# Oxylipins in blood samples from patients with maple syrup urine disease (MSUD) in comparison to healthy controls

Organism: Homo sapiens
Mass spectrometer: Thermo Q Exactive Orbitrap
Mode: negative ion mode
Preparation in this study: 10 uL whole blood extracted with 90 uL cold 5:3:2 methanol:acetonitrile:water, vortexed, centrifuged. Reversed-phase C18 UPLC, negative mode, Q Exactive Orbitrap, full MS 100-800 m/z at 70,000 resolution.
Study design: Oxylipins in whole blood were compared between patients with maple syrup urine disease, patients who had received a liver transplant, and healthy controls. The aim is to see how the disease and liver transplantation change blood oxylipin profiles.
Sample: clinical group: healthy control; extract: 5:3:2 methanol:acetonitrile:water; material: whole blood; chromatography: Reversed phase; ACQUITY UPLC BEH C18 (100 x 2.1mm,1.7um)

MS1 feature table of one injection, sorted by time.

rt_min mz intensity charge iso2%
3.99 225.110 7.0e4 - -
3.99 235.134 5.0e4 - -
3.99 538.279 4.7e4 - -
4.01 257.212 7.9e4 - -
4.01 265.165 5.3e4 - -
4.01 313.239 3.5e5 1 -
4.01 249.078 2.5e5 - -
4.01 463.307 1.4e5 1 -
4.01 411.203 1.1e5 - -
4.01 492.274 1.0e5 - -
4.01 325.082 9.9e4 - -
4.01 729.337 7.9e4 - -
4.01 325.239 7.6e4 - -
4.01 161.133 7.2e4 - -
4.01 357.229 6.1e4 - -
4.01 542.289 6.0e4 - -
4.01 331.070 5.9e4 - -
4.01 540.273 5.4e4 - -
4.01 325.053 5.0e4 - -
4.02 495.207 4.0e5 1 -
4.02 159.975 3.3e5 - -
4.02 619.328 3.2e5 1 -
4.02 479.229 3.0e5 1 -
4.02 263.082 2.7e5 1 30
4.02 169.122 2.5e5 1 -
4.02 251.129 2.3e5 1 -
4.02 335.223 2.2e5 1 -
4.02 289.085 2.2e5 1 -
4.02 314.078 2.2e5 - -
4.02 403.069 2.0e5 1 -
4.02 353.054 1.8e5 - -
4.02 661.349 1.6e5 1 -
4.02 387.092 1.6e5 1 16
4.02 297.047 1.6e5 - -
4.02 315.075 1.6e5 - -
4.02 479.320 1.3e5 - -
4.02 563.194 1.2e5 1 -
4.02 569.211 1.2e5 - -
4.02 295.138 1.2e5 1 -
4.02 305.049 1.2e5 - -
4.02 547.217 1.2e5 1 -
4.02 354.052 1.0e5 - -
4.02 411.254 9.9e4 - -
4.02 513.179 9.7e4 1 -
4.02 655.332 8.1e4 - -
4.02 200.858 8.1e4 - -
4.02 325.073 7.2e4 - -
4.02 723.320 6.8e4 - -
4.02 639.355 6.5e4 - -
4.02 355.049 6.4e4 - -
4.02 498.171 6.1e4 - -
4.02 149.096 6.0e4 - -
4.02 317.137 5.7e4 - -
4.02 707.342 5.7e4 - -
4.02 449.210 5.6e4 - -
4.02 175.112 5.3e4 - -
4.02 572.108 4.8e4 - -
4.02 421.042 4.4e4 - -
4.02 143.085 4.4e4 - -
4.03 211.170 7.9e4 - -
4.03 279.197 6.7e4 - -
4.03 301.112 4.8e4 - -
4.03 409.086 1.6e5 - -
4.03 477.359 8.8e4 1 -
4.03 519.149 8.8e4 - -
4.03 544.305 7.6e4 - -
4.03 602.443 7.4e4 - -
4.03 347.163 6.0e4 - -
4.03 471.056 4.6e4 - -
4.04 249.579 7.4e4 - -
4.05 442.318 1.9e5 1 -
4.05 253.217 1.8e5 1 -
4.05 389.173 7.3e4 - -
4.05 510.305 5.7e4 - -
4.05 568.362 5.4e4 - -
4.05 279.212 4.7e4 - -
4.05 209.118 4.7e4 - -
4.06 481.366 6.0e4 - -
4.07 447.275 9.3e4 1 -
4.07 432.312 1.2e5 1 -
4.08 449.151 2.0e5 1 34
4.09 215.165 3.1e5 1 -
4.09 239.165 2.1e5 1 -
4.09 418.198 1.3e5 - -
4.09 337.239 5.5e4 - -
4.09 371.244 2.0e5 1 -
4.09 397.223 1.2e5 1 -
4.09 299.223 8.5e4 - -
4.09 277.181 5.5e4 - -
4.10 309.207 3.5e5 1 -
4.10 497.168 2.1e5 - -
4.10 569.171 1.6e5 1 -
4.10 385.308 1.3e5 1 -
4.10 297.207 1.0e5 - -
4.10 307.190 5.5e4 - -
4.10 341.180 5.2e4 - -
4.11 333.208 6.1e4 - -
4.11 184.001 4.7e4 - -
4.11 281.140 2.9e5 1 -
4.11 303.233 2.8e5 1 -
4.11 492.333 2.4e5 1 -
4.11 459.273 9.8e4 1 -
4.11 307.155 9.5e4 - -
4.11 514.259 8.4e4 - -
4.11 241.217 8.2e4 - -
4.11 560.321 7.4e4 1 -
4.11 349.127 4.5e4 - -
4.12 269.212 4.3e5 1 -
4.12 363.216 4.1e5 1 -
4.12 437.291 2.5e5 1 -
4.12 478.294 2.2e5 1 -
4.12 430.318 6.9e4 - -
4.12 431.203 6.7e4 - -
4.12 117.918 4.7e4 - -
4.13 144.102 3.5e5 1 -
4.13 325.239 2.9e5 1 -
4.13 188.092 2.6e5 1 -
4.13 424.344 2.5e5 1 -
4.13 576.376 2.4e5 1 -
4.13 422.328 1.9e5 1 -
4.13 604.308 1.9e5 1 -
4.13 458.305 1.8e5 1 38
4.13 598.291 1.4e5 1 -
4.13 347.221 1.3e5 1 -
4.13 330.247 9.7e4 - -
4.13 718.563 7.8e4 - -
4.13 134.073 4.5e4 - -
4.13 257.176 1.7e5 1 -
4.13 582.314 1.1e5 1 -
4.13 526.292 1.0e5 - -
4.13 516.274 8.9e4 1 -
4.13 477.323 8.9e4 1 -
4.13 267.197 7.0e4 - -
4.13 608.301 5.8e4 - -
4.13 657.780 5.5e4 2 -
4.13 672.296 5.0e4 - -
4.13 666.279 4.4e4 - -
4.14 429.301 2.8e5 1 -
4.14 475.307 2.5e5 1 -
4.14 291.197 1.1e5 1 -
4.14 497.289 5.9e4 - -
4.14 345.132 5.0e4 - -
4.15 374.328 5.7e4 - -
4.15 301.158 4.4e4 - -
4.16 506.990 2.3e5 1 -
4.16 283.138 1.6e5 1 -
4.16 442.994 1.2e5 - -
4.16 392.977 9.5e4 - -
4.16 487.328 9.5e4 1 -
4.17 251.165 1.2e5 - -
4.17 339.254 6.2e4 - -
4.18 248.960 1.4e5 - -
4.18 431.317 1.0e5 1 -
4.18 535.310 6.9e4 - -
4.18 432.180 6.6e4 - -
4.18 313.182 6.0e4 - -
4.18 378.919 4.5e4 - -
4.18 448.174 4.5e4 - -
4.19 135.049 7.5e4 - -
4.19 304.914 5.5e4 - -
4.19 444.214 4.0e5 1 -
4.19 512.201 7.3e4 - -
4.19 356.263 6.8e4 1 -
4.19 491.284 5.2e4 - -
4.19 339.216 4.6e4 - -
4.20 294.954 6.4e4 - -
4.21 636.756 4.7e4 2 -
4.23 243.196 1.1e5 - -
4.23 383.242 6.9e4 - -
4.23 494.289 6.0e4 - -
4.23 183.138 3.0e5 1 -
4.23 242.943 2.1e5 - -
4.23 494.349 1.9e5 1 -
4.23 305.249 1.3e5 1 -
4.23 562.337 5.0e4 - -
4.24 319.228 1.0e5 1 -
4.25 586.316 2.6e5 1 -
4.25 288.937 1.0e5 - -
4.25 316.948 6.9e4 - -
4.25 597.022 6.8e4 - -
4.25 385.260 6.4e4 - -
4.26 479.284 3.7e5 1 -
4.26 239.126 1.5e5 - -
4.26 335.223 9.5e4 - -
4.26 215.165 9.1e4 - -
4.26 279.181 8.8e4 - -
4.26 392.148 6.1e4 - -
4.26 301.097 5.1e4 - -
4.26 492.355 5.0e4 - -
4.26 285.120 4.7e4 - -
4.26 544.305 4.4e4 - -
4.27 333.205 1.3e5 - -
4.28 195.138 3.9e5 1 -
4.28 299.223 2.1e5 1 -
4.28 307.159 2.0e5 1 -
4.28 229.181 8.6e4 - -
4.28 431.140 7.1e4 - -
4.28 251.165 7.0e4 - -
4.28 580.287 6.7e4 - -
4.28 207.175 6.4e4 - -
